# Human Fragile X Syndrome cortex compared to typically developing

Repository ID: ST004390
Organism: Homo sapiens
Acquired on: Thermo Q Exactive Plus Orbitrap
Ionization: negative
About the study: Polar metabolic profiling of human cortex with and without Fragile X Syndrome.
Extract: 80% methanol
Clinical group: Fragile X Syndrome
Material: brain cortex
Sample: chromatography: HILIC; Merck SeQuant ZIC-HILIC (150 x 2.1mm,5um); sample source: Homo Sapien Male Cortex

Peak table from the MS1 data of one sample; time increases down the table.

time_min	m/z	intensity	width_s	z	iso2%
7.79	349.094	6.9e4	13	1	-
7.79	368.054	4.0e4	13	-	-
7.81	147.029	2.8e5	20	-	-
7.81	184.061	4.1e4	6	-	-
7.81	400.110	3.7e4	13	-	-
7.82	623.161	5.2e4	10	-	-
7.83	350.090	2.5e5	15	1	-
7.83	165.032	1.4e5	11	-	-
7.83	284.049	1.3e5	17	-	-
7.83	456.138	9.0e4	18	-	-
7.83	165.049	5.7e4	13	-	-
7.83	348.087	5.4e4	22	-	-
7.83	145.086	5.1e4	91	-	-
7.83	370.100	4.4e4	9	-	-
7.83	480.153	4.2e4	14	-	-
7.83	165.054	3.7e4	10	-	-
7.83	103.998	3.5e4	17	-	-
7.83	169.833	3.4e4	13	-	-
7.84	267.035	4.2e4	20	-	-
7.86	498.164	3.8e5	13	1	7
7.86	142.014	2.4e5	16	-	-
7.86	366.057	1.1e5	13	-	-
7.86	497.168	9.0e4	11	-	-
7.86	89.020	8.7e4	6	-	-
7.86	193.815	5.2e4	13	-	-
7.86	474.147	5.1e4	9	-	-
7.86	389.076	4.1e4	10	-	-
7.86	89.050	3.5e4	14	-	-
7.86	199.097	3.4e4	6	-	-
7.86	153.091	3.4e4	6	-	-
7.86	236.023	7.0e4	11	-	-
7.86	293.082	4.7e4	14	-	-
7.88	565.202	3.2e5	14	-	-
7.88	85.028	2.3e5	30	-	-
7.88	370.014	1.8e5	10	1	106
7.88	92.927	1.2e5	24	-	-
7.88	526.159	4.4e4	13	-	-
7.88	227.067	3.7e4	13	-	-
7.89	290.991	2.7e5	13	1	-
7.89	398.135	2.3e5	17	-	-
7.89	617.205	1.7e5	11	1	12
7.89	360.087	1.4e5	17	-	-
7.89	313.041	5.7e4	15	-	-
7.89	309.077	5.1e4	13	-	-
7.89	245.078	4.2e4	18	-	-
7.89	246.098	3.6e4	24	-	-
7.91	388.025	2.4e5	10	1	84
7.91	220.082	1.4e5	11	-	-
7.91	207.068	1.1e5	21	-	-
7.91	165.033	1.1e5	9	-	-
7.91	98.060	1.1e5	14	-	-
7.91	248.044	7.4e4	13	-	-
7.91	321.083	5.4e4	13	-	-
7.91	279.090	5.2e4	23	-	-
7.91	100.039	4.6e4	19	-	-
7.91	189.003	4.1e4	10	-	-
7.91	77.025	4.0e4	9	-	-
7.91	324.076	3.9e4	11	-	-
7.91	263.088	3.9e4	14	-	-
7.91	158.045	3.8e4	9	-	-
7.91	556.169	3.5e4	13	-	-
7.91	289.124	1.6e5	20	1	-
7.91	412.073	8.7e4	14	-	-
7.91	566.205	7.1e4	17	-	-
7.91	418.113	4.4e4	30	-	-
7.91	259.094	4.3e4	14	-	-
7.91	607.134	4.3e4	21	-	-
7.91	331.174	3.9e4	24	-	-
7.91	334.095	3.8e4	14	-	-
7.93	146.045	2.5e5	13	-	-
7.93	428.146	2.4e5	14	-	-
7.93	164.835	2.2e5	24	-	-
7.93	174.012	1.6e5	24	-	-
7.93	261.055	1.4e5	14	-	-
7.93	232.094	1.3e5	36	-	-
7.93	335.065	9.7e4	21	-	-
7.93	175.072	7.6e4	16	-	-
7.93	131.045	6.2e4	30	-	-
7.93	213.088	5.8e4	9	-	-
7.93	142.916	5.1e4	10	-	-
7.93	293.045	5.0e4	16	-	-
7.93	126.055	4.9e4	21	-	-
7.93	148.043	3.8e4	13	-	-
7.93	141.091	3.7e4	13	-	-
7.93	288.993	2.6e5	13	1	-
7.93	237.044	8.5e4	11	-	-
7.95	96.968	3.4e5	13	-	-
7.95	344.076	8.1e4	10	-	-
7.95	229.000	7.5e4	10	-	-
7.95	130.022	4.8e4	17	-	-
7.95	311.038	4.6e4	13	-	-
7.95	228.965	3.9e4	18	-	-
7.96	245.114	1.4e5	21	-	-
7.96	239.005	7.4e4	13	-	-
7.96	253.131	6.8e4	14	-	-
7.96	431.147	3.9e4	17	-	-
7.98	319.003	3.7e5	13	1	108
7.98	85.028	3.1e5	18	-	-
7.98	149.045	2.9e5	19	-	-
7.98	75.007	1.6e5	7	-	-
7.98	136.862	8.4e4	36	-	-
7.98	170.832	7.1e4	26	-	-
7.98	249.109	5.9e4	10	-	-
7.98	136.891	5.8e4	20	-	-
7.98	806.279	5.7e4	10	-	-
7.98	88.011	5.1e4	20	-	-
7.98	209.989	4.8e4	9	-	-
7.98	766.109	4.3e4	31	-	-
7.98	270.946	2.6e5	20	-	-
7.98	303.084	1.1e5	14	-	-
7.98	343.051	5.3e4	21	-	-
7.98	370.125	4.4e4	14	-	-
7.98	300.085	3.8e4	23	-	-
7.98	350.031	3.5e4	21	-	-
8.00	457.137	2.3e5	13	1	-
8.00	161.056	1.6e5	27	-	-
8.00	134.894	1.6e5	26	-	-
8.00	94.924	1.0e5	21	-	-
8.00	83.013	1.0e5	33	-	-
8.00	190.035	9.9e4	37	-	-
8.00	206.030	8.5e4	23	-	-
8.00	246.057	6.9e4	24	-	-
8.00	110.071	6.4e4	13	-	-
8.00	221.066	6.1e4	11	-	-
8.00	155.058	6.0e4	10	-	-
8.00	117.055	4.7e4	9	-	-
8.00	145.086	4.4e4	10	-	-
8.00	307.097	4.2e4	11	-	-
8.01	427.126	2.6e5	26	-	-
8.01	487.148	1.8e5	13	1	-
8.01	244.084	1.1e5	14	-	-
8.01	270.110	1.0e5	21	-	-
8.01	384.120	7.6e4	30	-	-
8.01	429.113	3.6e4	17	-	-
8.01	245.958	3.3e4	13	-	-
8.02	191.067	3.8e5	17	-	-
8.02	111.008	3.7e5	24	-	-
8.02	152.995	3.6e5	24	-	-
8.02	385.116	3.1e5	27	1	-
8.02	257.099	2.6e5	22	1	-
8.02	272.944	2.5e5	21	-	-
8.02	71.012	2.3e5	11	-	-
8.02	549.176	2.2e5	13	1	-
8.02	74.023	2.2e5	41	-	-
8.02	181.026	2.1e5	20	-	-
8.02	232.082	1.7e5	17	-	-
8.02	125.000	1.6e5	23	-	-
8.02	112.987	1.5e5	17	-	-
8.02	258.982	1.2e5	11	-	-
8.02	397.116	1.2e5	10	-	-
8.02	260.980	1.2e5	14	-	-
8.02	228.064	1.1e5	14	-	-
8.02	241.072	1.0e5	18	-	-
8.02	142.050	7.5e4	18	-	-
8.02	232.102	6.3e4	20	-	-
8.02	279.102	6.2e4	15	-	-
8.02	277.058	5.9e4	12	-	-
8.02	138.019	5.0e4	6	-	-
8.02	174.040	4.5e4	10	-	-
8.02	238.075	4.4e4	17	-	-
8.02	310.114	4.3e4	10	-	-
8.02	189.076	4.2e4	7	-	-
8.03	680.245	1.7e5	13	1	32
8.03	259.105	8.9e4	23	-	-
8.03	486.152	5.2e4	16	-	-
8.03	375.154	4.9e4	13	-	-
8.05	302.101	3.2e5	18	-	-
8.05	264.055	2.2e5	23	-	-
8.05	165.032	2.1e5	18	-	-
8.05	104.034	1.7e5	16	-	-
8.05	98.966	1.3e5	20	-	-
8.05	211.001	1.2e5	17	-	-
8.05	93.045	1.1e5	11	-	-
8.05	147.040	1.1e5	13	-	-
8.05	213.017	1.1e5	20	-	-
8.05	216.051	1.0e5	16	-	-
8.05	186.022	9.7e4	13	-	-
8.05	142.032	8.7e4	9	-	-
8.05	336.022	8.4e4	14	-	-
8.05	426.130	7.4e4	14	-	-
8.05	168.042	7.1e4	17	-	-
8.05	338.020	6.3e4	17	-	-
8.05	187.060	6.0e4	18	-	-
8.05	204.033	5.6e4	10	-	-
8.05	158.846	5.5e4	17	-	-
8.05	188.092	4.4e4	6	-	-
8.05	396.119	4.4e4	13	-	-
8.05	165.108	4.3e4	6	-	-
8.05	428.131	4.3e4	14	-	-
8.05	322.095	3.9e4	10	-	-
8.05	182.058	3.6e4	9	-	-
8.05	261.120	3.6e4	17	-	-
8.05	243.077	3.3e4	16	-	-
8.05	294.179	3.3e4	14	-	-
8.05	428.109	2.6e5	16	-	-
8.05	305.099	4.6e4	10	1	-
8.07	317.112	8.4e4	20	1	-
8.07	603.159	8.1e4	16	1	-
8.07	411.165	7.6e4	16	-	-
8.07	551.172	7.3e4	17	-	-
